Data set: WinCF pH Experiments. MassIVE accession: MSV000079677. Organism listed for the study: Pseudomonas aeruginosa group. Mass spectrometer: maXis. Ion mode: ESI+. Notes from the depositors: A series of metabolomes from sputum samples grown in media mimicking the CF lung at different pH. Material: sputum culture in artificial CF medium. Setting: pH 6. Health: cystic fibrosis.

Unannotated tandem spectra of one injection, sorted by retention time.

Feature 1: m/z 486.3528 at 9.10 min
(177.1606,14) (181.0444,15) (229.1412,13) (262.0930,13) (263.0962,15)
(301.2945,16) (374.2275,44) (374.2900,16) (375.2064,39) (376.2119,15)
(377.2153,13) (410.3827,13) (411.3691,15) (431.2721,21) (483.5405,18)
(484.4750,18) (484.5346,18) (486.3537,100)

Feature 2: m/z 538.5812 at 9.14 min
(97.0779,13) (164.1536,17) (187.2048,17) (200.2309,15) (202.0747,14)
(253.1078,15) (254.2507,14) (256.2620,22) (268.2959,14) (274.1268,15)
(282.2794,21) (282.3158,27) (284.2892,33) (301.1361,18) (381.3151,14)
(463.4668,14) (489.4059,14) (538.5873,100)

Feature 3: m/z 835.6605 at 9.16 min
(141.0917,18) (177.0522,17) (184.0714,100) (266.1456,16) (337.2766,20)
(356.2845,16) (361.2744,35) (363.2883,42) (364.2870,26) (451.2326,16)
(494.3624,19) (494.5638,73) (495.5680,95) (496.5562,28) (502.4933,28)
(503.4807,16) (522.5923,16) (776.5917,21)

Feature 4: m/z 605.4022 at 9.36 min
(108.9831,14) (124.0872,20) (161.0591,29) (225.0727,47) (243.0877,18)
(282.3066,24) (303.1614,15) (304.1625,15) (321.3794,15) (340.3490,14)
(354.3818,15) (433.3092,16) (476.2514,14) (478.7011,14) (493.2812,28)
(546.3878,19) (603.4378,16) (605.3995,100)

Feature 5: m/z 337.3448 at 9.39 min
(67.9617,74) (95.0870,87) (109.0724,100) (109.1036,75) (116.1039,93)
(123.1200,71) (127.1131,74) (130.1271,90) (137.1348,76) (158.1487,76)
(181.0852,75) (186.1814,71) (253.1211,93) (260.0719,90) (268.2991,94)
(269.1023,76) (270.3134,96) (298.3129,88)

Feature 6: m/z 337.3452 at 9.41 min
(93.0759,100) (107.0494,82) (109.1117,89) (124.0833,77) (137.0577,65)
(160.0816,65) (162.1024,82) (172.0836,54) (193.2196,59) (195.1752,80)
(199.1525,54) (201.0955,57) (215.1273,61) (224.1293,86) (248.0923,88)
(284.2870,84) (292.3332,55) (296.1418,59)

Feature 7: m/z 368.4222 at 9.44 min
(102.0920,7) (109.1074,9) (123.1161,13) (125.0038,8) (125.0571,6)
(137.0971,10) (145.0766,6) (147.1115,9) (151.0920,7) (158.1532,7)
(184.0793,10) (230.1353,6) (279.0922,9) (284.2954,11) (312.3279,7)
(348.3560,7) (350.3363,8) (368.4208,100)

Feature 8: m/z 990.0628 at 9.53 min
(242.1948,12) (481.5188,14) (494.5696,25) (494.8481,12) (495.5670,18)
(508.5865,14) (508.6776,12) (510.5603,100) (511.5673,54) (512.5680,12)
(574.4546,12) (631.1489,16) (647.6399,13) (648.6309,19) (649.6423,21)
(779.5188,15) (844.5845,13) (900.5763,14)

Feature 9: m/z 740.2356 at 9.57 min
(149.0467,15) (164.0069,21) (184.0735,85) (185.0762,24) (186.0752,22)
(258.2856,14) (269.2223,14) (480.5112,34) (481.5204,14) (599.5077,43)
(600.5052,20) (697.4850,23) (699.2056,83) (700.2134,43) (701.2078,100)
(702.2048,21) (702.2809,15) (717.2132,24)

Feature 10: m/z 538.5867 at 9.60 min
(144.1111,6) (242.2799,7) (256.2599,22) (264.2672,9) (282.3150,23)
(284.2946,18) (285.3039,6) (286.3088,13) (336.3630,8) (476.4222,8)
(480.5046,8) (520.5790,26) (521.5921,6) (521.6616,6) (536.4242,11)
(536.5698,11) (536.6146,10) (538.5917,100)

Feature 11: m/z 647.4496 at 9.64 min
(111.1182,8) (124.0855,7) (124.1232,8) (165.1097,13) (166.0973,12)
(168.1102,6) (170.0920,8) (175.1584,8) (181.0447,7) (187.0336,7)
(237.2183,7) (265.2762,8) (268.9256,7) (279.1589,7) (419.2649,7)
(508.4306,7) (535.3150,14) (647.4462,100)

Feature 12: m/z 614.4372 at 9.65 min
(67.9697,12) (118.0884,11) (133.0637,10) (138.0975,11) (139.0850,13)
(219.1694,11) (258.2697,11) (263.1514,12) (363.1651,12) (475.7043,12)
(476.4633,11) (480.5065,11) (494.5515,11) (502.3239,27) (503.3172,25)
(611.4099,18) (612.3342,11) (614.4339,100)

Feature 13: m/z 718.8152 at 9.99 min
(167.0673,12) (184.0736,52) (185.0734,11) (239.2312,17) (258.2794,11)
(259.1267,12) (495.5734,11) (538.5283,21) (539.5338,11) (556.5193,12)
(574.4782,10) (575.5037,43) (576.5086,33) (577.5175,46) (578.5253,29)
(716.5901,12) (716.8011,17) (718.8181,100)

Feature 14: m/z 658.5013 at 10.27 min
(124.0861,9) (125.1282,7) (134.0191,8) (179.1132,7) (189.0531,9)
(199.1268,10) (207.0753,13) (225.0739,100) (226.0760,24) (243.0852,11)
(285.2223,9) (317.2157,11) (546.3759,8) (547.3716,7) (601.4453,8)
(655.4811,19) (656.4999,10) (658.4979,31)

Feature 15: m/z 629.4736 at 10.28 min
(111.0887,23) (118.0904,26) (148.0847,23) (158.9566,22) (177.1156,21)
(183.1689,20) (185.9882,22) (205.1548,22) (317.2116,27) (328.3720,28)
(338.2755,22) (348.1704,20) (350.9763,23) (356.0716,24) (366.3359,31)
(510.5489,35) (610.4045,22) (629.4783,100)

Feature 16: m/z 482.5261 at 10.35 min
(121.1013,13) (172.1697,13) (199.1384,13) (226.2510,15) (228.2458,17)
(242.2923,15) (254.2415,14) (254.2786,38) (256.2231,15) (256.2590,22)
(263.2289,14) (269.3040,12) (282.3187,24) (319.0919,12) (345.1584,15)
(435.8157,15) (480.5156,31) (482.5280,100)

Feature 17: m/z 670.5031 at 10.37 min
(106.0524,7) (116.0799,7) (158.9617,8) (162.9948,7) (163.1497,7)
(268.1088,9) (277.1192,8) (280.2667,7) (283.2797,7) (287.3255,7)
(410.4279,8) (473.4494,7) (481.1141,10) (549.3474,7) (558.3815,11)
(629.3683,12) (667.7768,9) (670.4991,100)

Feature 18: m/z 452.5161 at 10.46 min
(99.0440,5) (100.9521,7) (109.1071,5) (140.1320,5) (187.0397,5)
(193.0033,6) (193.0834,5) (226.2479,10) (230.2451,8) (242.2834,5)
(286.3037,8) (333.1178,5) (423.2575,6) (424.9563,6) (436.4807,5)
(437.9454,5) (450.4083,6) (452.5146,100)

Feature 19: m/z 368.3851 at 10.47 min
(95.0883,22) (98.0928,25) (105.0704,28) (110.0997,23) (123.1164,35)
(139.1431,25) (157.0972,23) (173.1380,27) (174.0887,22) (202.0995,23)
(214.0753,23) (224.2355,22) (257.2667,22) (298.3107,27) (320.2883,26)
(324.3224,39) (325.3290,25) (368.3889,100)

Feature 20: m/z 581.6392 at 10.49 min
(114.1303,14) (123.1197,11) (240.2649,12) (254.2830,72) (255.2872,24)
(256.2596,32) (257.2649,25) (268.2971,19) (282.3145,100) (283.3146,22)
(284.2953,14) (403.4016,11) (464.5081,15) (492.5485,46) (493.5523,12)
(510.5585,19) (578.5070,13) (578.6647,12)

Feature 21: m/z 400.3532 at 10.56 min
(94.0619,9) (109.0655,8) (114.0938,7) (135.1163,7) (161.1288,9)
(200.1121,10) (249.1756,8) (270.1646,8) (288.2272,7) (291.2690,7)
(309.1873,10) (311.0986,9) (319.2999,7) (333.2446,8) (341.3085,9)
(352.4218,10) (355.1923,7) (400.3557,100)

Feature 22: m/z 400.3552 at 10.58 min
(109.1034,11) (115.0390,5) (124.0877,9) (172.1328,7) (177.1238,5)
(181.1035,7) (191.1171,12) (219.2136,6) (226.9922,5) (228.1467,6)
(259.2162,9) (299.0461,5) (324.3221,10) (341.8243,12) (352.2442,5)
(357.3174,4) (389.3259,9) (400.3567,100)

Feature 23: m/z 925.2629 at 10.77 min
(223.0633,12) (299.0603,12) (300.0589,11) (355.0663,100) (356.0661,24)
(357.0689,17) (359.0244,14) (371.0969,53) (372.1002,30) (373.0907,19)
(416.6863,10) (429.0869,44) (430.0874,25) (431.0871,25) (445.1149,36)
(446.1287,17) (447.1114,26) (448.1125,10)

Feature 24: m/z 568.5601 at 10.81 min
(139.1544,14) (163.0009,14) (170.1870,23) (184.2015,26) (212.2339,14)
(282.3125,100) (283.3167,39) (284.2917,33) (296.3517,17) (396.4158,18)
(408.4474,20) (424.4439,14) (426.4278,19) (464.5128,17) (520.5728,21)
(521.5791,18) (522.5599,15) (566.6113,40)

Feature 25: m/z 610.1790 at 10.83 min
(149.0430,14) (167.0521,14) (221.0802,24) (239.0920,49) (240.0922,9)
(266.9982,10) (281.0487,11) (282.3109,37) (283.3144,12) (284.2849,9)
(285.0067,25) (299.0572,37) (300.0618,10) (355.0668,100) (356.0687,43)
(357.0630,27) (400.9799,9) (418.9917,15)

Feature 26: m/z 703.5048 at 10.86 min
(125.1296,16) (142.1647,11) (161.0803,12) (181.0513,12) (184.0687,100)
(190.1197,13) (247.1988,12) (322.1638,18) (350.1475,18) (361.1952,13)
(394.2685,12) (434.2887,12) (435.2934,11) (575.3934,12) (587.6308,14)
(648.3934,12) (701.7964,13) (703.5066,91)

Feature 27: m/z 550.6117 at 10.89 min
(126.0860,19) (226.2554,24) (254.2911,47) (255.3001,27) (256.2663,21)
(268.2991,27) (269.3192,21) (270.2900,43) (270.3224,25) (282.3223,100)
(283.3269,23) (284.3020,27) (310.9453,20) (464.5344,40) (465.5550,22)
(520.6063,23) (548.5893,26) (550.6116,66)

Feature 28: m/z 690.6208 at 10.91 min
(103.0499,17) (151.1143,17) (163.1704,17) (166.1158,23) (211.2247,17)
(266.3188,16) (278.2913,18) (282.3083,18) (284.3461,16) (333.2477,17)
(349.3355,18) (363.3997,21) (561.5854,23) (620.6056,22) (687.6858,16)
(688.5687,16) (688.8424,30) (690.6235,100)

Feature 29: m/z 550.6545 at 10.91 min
(226.2750,19) (254.3114,81) (255.3229,17) (264.2930,16) (268.3228,23)
(270.3074,22) (281.7041,16) (282.3459,100) (283.3500,17) (299.2246,17)
(300.3260,17) (311.3203,20) (342.3927,17) (482.5789,26) (492.6016,51)
(510.6201,17) (520.6505,24) (534.5914,22)

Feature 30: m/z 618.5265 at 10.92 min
(111.1084,9) (121.1172,13) (124.1002,19) (154.1472,10) (175.1100,9)
(232.9386,10) (243.2907,9) (256.2738,8) (256.2977,14) (282.3484,10)
(284.3225,16) (291.2605,20) (297.1272,10) (335.2684,10) (480.5662,13)
(526.0937,9) (560.5647,100) (561.5696,25)

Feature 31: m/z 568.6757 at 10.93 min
(68.0322,24) (114.1485,31) (142.1842,40) (156.2045,57) (212.2428,24)
(241.8831,24) (264.3192,36) (270.3264,25) (279.0440,31) (282.3339,51)
(284.3493,63) (293.2712,25) (426.5097,35) (519.5136,27) (520.6810,100)
(565.6548,27) (565.7333,28) (566.7231,31)

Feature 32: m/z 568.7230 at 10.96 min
(107.1160,30) (121.9764,33) (124.1234,26) (130.1061,37) (147.1210,24)
(147.1524,30) (174.1611,27) (205.2118,24) (205.2488,24) (211.2678,26)
(454.6543,30) (455.1924,33) (466.6608,27) (520.7232,100) (522.6947,30)
(552.6761,25) (565.7674,33) (566.7780,76)

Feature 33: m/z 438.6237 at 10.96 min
(119.1149,65) (121.0997,92) (124.1287,73) (125.1652,62) (129.1645,88)
(137.1749,86) (178.1824,82) (199.1457,77) (215.1514,100) (231.1594,61)
(245.1727,89) (255.1493,62) (322.2989,77) (380.3150,65) (399.3907,58)
(402.1727,74) (411.1932,68) (421.2721,67)

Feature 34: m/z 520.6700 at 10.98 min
(95.1183,74) (109.1363,69) (110.1302,69) (110.9056,58) (111.1528,64)
(118.1144,81) (121.1365,71) (122.1454,68) (123.1577,67) (137.1749,68)
(254.2572,82) (271.1265,80) (359.8156,68) (421.3154,62) (441.7445,74)
(499.9283,66) (506.7101,100) (518.6961,100)

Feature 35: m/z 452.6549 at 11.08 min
(84.0333,4) (90.0661,9) (95.1177,4) (101.0892,5) (135.0438,4)
(163.0518,6) (167.1928,5) (239.1317,5) (247.1761,5) (255.1821,5)
(294.2065,4) (318.3054,5) (343.2755,5) (343.4154,4) (360.1151,6)
(387.7752,4) (400.2131,4) (452.6549,100)

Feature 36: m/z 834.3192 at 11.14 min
(147.0801,18) (166.1172,14) (223.0870,41) (281.0822,20) (297.1177,15)
(299.0940,77) (300.0928,29) (301.1062,21) (355.1086,100) (356.1101,35)
(357.1100,15) (358.0948,16) (359.0653,19) (371.1407,74) (372.1440,26)
(373.1354,25) (429.1350,19) (447.1681,13)

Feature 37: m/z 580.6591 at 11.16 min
(120.8784,12) (138.1401,14) (140.1613,11) (254.2923,100) (255.2962,23)
(256.2729,35) (270.3244,15) (282.3255,97) (283.3312,32) (284.3057,19)
(331.2006,11) (492.5655,45) (493.5674,19) (510.5761,15) (523.6116,10)
(577.6246,13) (578.6732,14) (580.6513,28)

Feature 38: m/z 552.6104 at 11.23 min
(226.2578,23) (227.2536,14) (254.2851,94) (256.2624,18) (268.2969,24)
(270.2841,27) (271.2809,18) (271.3157,17) (282.3171,100) (283.3175,16)
(284.2861,15) (311.2897,18) (312.2988,14) (464.5230,26) (494.5411,15)
(550.5348,14) (550.6309,75) (552.6093,27)

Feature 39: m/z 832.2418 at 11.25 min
(167.1032,10) (184.0758,23) (221.0840,27) (225.0419,12) (239.0959,27)
(281.0509,16) (299.0609,50) (300.0664,11) (313.1160,10) (355.0713,100)
(356.0693,24) (357.0677,18) (359.0285,9) (360.0372,12) (373.0822,11)
(415.0433,15) (429.0881,27) (430.0889,11)

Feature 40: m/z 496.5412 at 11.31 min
(179.1131,9) (212.2357,8) (226.2497,13) (228.2333,9) (240.2658,18)
(242.2513,8) (242.2931,9) (244.2578,8) (254.2824,41) (255.2849,10)
(272.2570,13) (272.2964,11) (282.3132,10) (338.3814,9) (352.3853,8)
(492.5148,9) (494.5595,100) (496.5410,64)

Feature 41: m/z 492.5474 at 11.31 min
(107.9683,15) (130.1356,14) (156.1372,17) (166.0920,17) (183.2011,14)
(224.2181,16) (233.0785,17) (254.2879,73) (255.2498,14) (267.9872,14)
(296.1103,18) (306.1685,16) (436.2672,17) (436.8403,17) (441.8818,17)
(478.5414,32) (490.4960,17) (492.5472,100)

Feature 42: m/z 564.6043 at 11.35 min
(111.1223,13) (122.1006,17) (130.0995,12) (178.1542,12) (254.2810,30)
(256.2652,16) (266.2525,12) (282.3134,100) (284.2933,41) (285.2938,28)
(285.3382,14) (396.4133,18) (478.5282,18) (520.5757,16) (521.5879,24)
(562.5216,34) (562.5881,14) (564.6116,32)

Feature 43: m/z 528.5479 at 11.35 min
(124.0876,16) (165.0920,16) (181.0899,14) (205.1264,17) (243.9329,13)
(254.2841,27) (255.2739,13) (255.2999,15) (273.3045,16) (282.3082,31)
(283.3174,30) (284.3201,13) (492.5453,13) (512.5079,14) (525.5869,43)
(526.5290,22) (526.5748,16) (528.5479,100)

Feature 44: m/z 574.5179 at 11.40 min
(124.0907,13) (133.0830,11) (143.1225,11) (176.0672,11) (223.2196,11)
(237.1693,11) (254.2477,12) (270.2769,13) (291.2262,12) (301.1397,12)
(311.2923,12) (333.2025,22) (338.3639,14) (433.4246,12) (527.4911,12)
(563.4874,11) (571.5049,18) (574.5143,100)

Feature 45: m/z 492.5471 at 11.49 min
(109.1010,18) (112.1196,11) (198.2160,12) (207.1151,11) (226.2514,15)
(239.1134,11) (240.2582,10) (243.0609,10) (244.2726,10) (253.1231,12)
(254.2829,15) (268.2956,11) (270.2859,23) (270.3080,11) (319.3089,11)
(464.4634,10) (490.5030,31) (492.5485,100)

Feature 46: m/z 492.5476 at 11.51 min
(113.1280,12) (125.1281,15) (153.1660,14) (172.1666,11) (242.2829,24)
(245.2196,18) (254.2829,31) (268.2963,24) (282.3190,11) (339.1496,11)
(376.3623,11) (417.2557,16) (473.4904,16) (478.5140,21) (489.3919,14)
(489.9550,11) (490.4953,32) (492.5463,100)

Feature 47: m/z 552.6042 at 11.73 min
(97.1052,17) (204.8986,17) (254.2825,95) (255.2760,30) (255.2956,17)
(264.2658,26) (268.2985,46) (270.2790,30) (270.3137,46) (282.3129,100)
(283.3161,20) (284.2903,34) (464.5153,17) (492.5530,19) (534.5538,25)
(550.6030,41) (550.6151,47) (552.5967,34)

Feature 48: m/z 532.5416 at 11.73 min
(109.8810,12) (118.0882,11) (124.0829,13) (137.1412,11) (161.9730,12)
(166.0946,11) (181.1353,12) (217.1901,13) (280.2603,20) (280.3054,11)
(417.3250,11) (485.4469,12) (529.5055,11) (529.5488,23) (530.4595,12)
(530.4769,11) (530.5563,29) (532.5425,100)

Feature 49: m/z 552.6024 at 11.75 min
(230.0929,14) (247.2627,13) (254.2837,63) (255.2868,15) (270.3116,42)
(282.3108,100) (282.3476,13) (283.3146,26) (284.2919,13) (484.5844,14)
(492.5481,25) (510.5602,18) (520.5846,14) (534.5602,20) (535.5643,17)
(550.5947,46) (550.6257,46) (552.5983,56)

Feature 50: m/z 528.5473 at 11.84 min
(135.0035,10) (201.1657,13) (205.0837,15) (219.7582,12) (220.1060,10)
(241.2116,11) (254.2833,38) (255.2884,22) (256.2888,10) (268.2999,9)
(282.3087,14) (286.3078,12) (343.2256,12) (403.2498,10) (508.5557,10)
(525.5798,30) (526.5981,13) (528.5466,100)

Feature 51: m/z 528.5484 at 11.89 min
(133.0591,7) (151.0873,8) (160.8496,7) (254.2889,8) (255.2847,19)
(266.2821,8) (268.2969,8) (269.3001,10) (282.3153,12) (319.1593,7)
(332.1837,8) (361.3109,6) (466.5405,7) (507.5691,9) (525.4778,9)
(525.6036,13) (526.5257,11) (528.5469,100)

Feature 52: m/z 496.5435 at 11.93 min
(124.0876,6) (226.2541,8) (241.2681,7) (254.2821,45) (255.2815,7)
(258.2768,6) (272.2950,13) (282.3174,11) (283.3106,7) (286.3069,8)
(452.4869,13) (453.4805,8) (454.4876,9) (465.5075,6) (478.5347,13)
(493.5497,10) (494.5618,31) (496.5439,100)

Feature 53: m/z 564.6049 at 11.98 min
(178.0691,6) (222.0090,7) (240.2615,8) (252.2639,12) (254.2836,9)
(264.2658,100) (265.2660,33) (282.2776,20) (282.3145,34) (283.2783,6)
(283.3208,10) (284.2924,35) (285.2940,14) (292.2960,6) (308.2898,11)
(520.5777,8) (562.5914,6) (564.6022,6)

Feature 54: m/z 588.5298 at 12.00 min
(124.0856,5) (165.0126,5) (174.9660,6) (274.2613,6) (307.3085,5)
(308.2918,32) (309.2984,10) (321.0433,5) (325.3189,17) (326.3177,14)
(335.2075,6) (432.1745,5) (529.4572,5) (544.4451,6) (584.4963,6)
(585.5238,9) (586.5344,9) (588.5294,100)

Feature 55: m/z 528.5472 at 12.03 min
(107.0861,8) (207.0266,9) (211.0212,9) (226.2514,9) (254.2818,21)
(255.2847,14) (256.2686,11) (280.2953,8) (282.3124,19) (283.3126,11)
(286.3111,8) (297.3293,9) (299.1658,9) (358.0723,9) (381.6834,8)
(485.5484,9) (525.5867,14) (528.5465,100)

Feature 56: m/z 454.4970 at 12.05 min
(132.0978,12) (135.0013,25) (178.9937,11) (186.2189,11) (200.2000,14)
(226.2484,17) (227.2557,13) (233.2276,11) (253.8072,10) (254.2831,24)
(255.2851,12) (389.0943,11) (389.3100,12) (436.4860,18) (436.5241,14)
(452.4798,44) (452.5129,16) (454.4936,100)

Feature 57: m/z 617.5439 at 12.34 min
(110.0760,16) (111.0574,14) (111.0963,15) (169.1334,15) (212.1613,15)
(248.1251,12) (256.2757,12) (264.2865,13) (282.3346,25) (313.2776,14)
(330.3320,14) (338.3627,17) (508.5715,16) (535.5253,13) (572.5397,14)
(588.5508,14) (600.6396,14) (617.5428,100)

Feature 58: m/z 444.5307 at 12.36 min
(119.1089,10) (121.1045,10) (135.0637,14) (139.1581,15) (166.1259,12)
(177.0430,13) (177.1356,13) (185.0185,12) (201.1609,10) (221.1923,9)
(237.1150,8) (260.2762,14) (321.1917,13) (367.3993,9) (398.7729,9)
(399.3527,13) (442.3429,7) (444.5327,100)

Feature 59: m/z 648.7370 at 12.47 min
(123.1411,11) (138.1285,9) (141.1257,10) (177.1428,10) (208.1428,9)
(252.3138,14) (253.3120,13) (255.2183,10) (264.3130,100) (265.3149,26)
(279.2017,10) (282.3230,26) (283.3388,9) (284.3404,16) (330.1176,11)
(365.2807,12) (395.3275,12) (510.6863,11)

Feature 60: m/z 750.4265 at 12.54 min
(162.0866,24) (184.0777,28) (233.9207,19) (244.2691,20) (273.1416,19)
(286.3228,21) (301.2171,22) (307.1976,19) (416.2213,19) (421.7264,19)
(436.0934,21) (709.3957,100) (710.4014,66) (711.4026,79) (711.4605,22)
(712.4052,38) (746.8585,20) (747.8690,28)
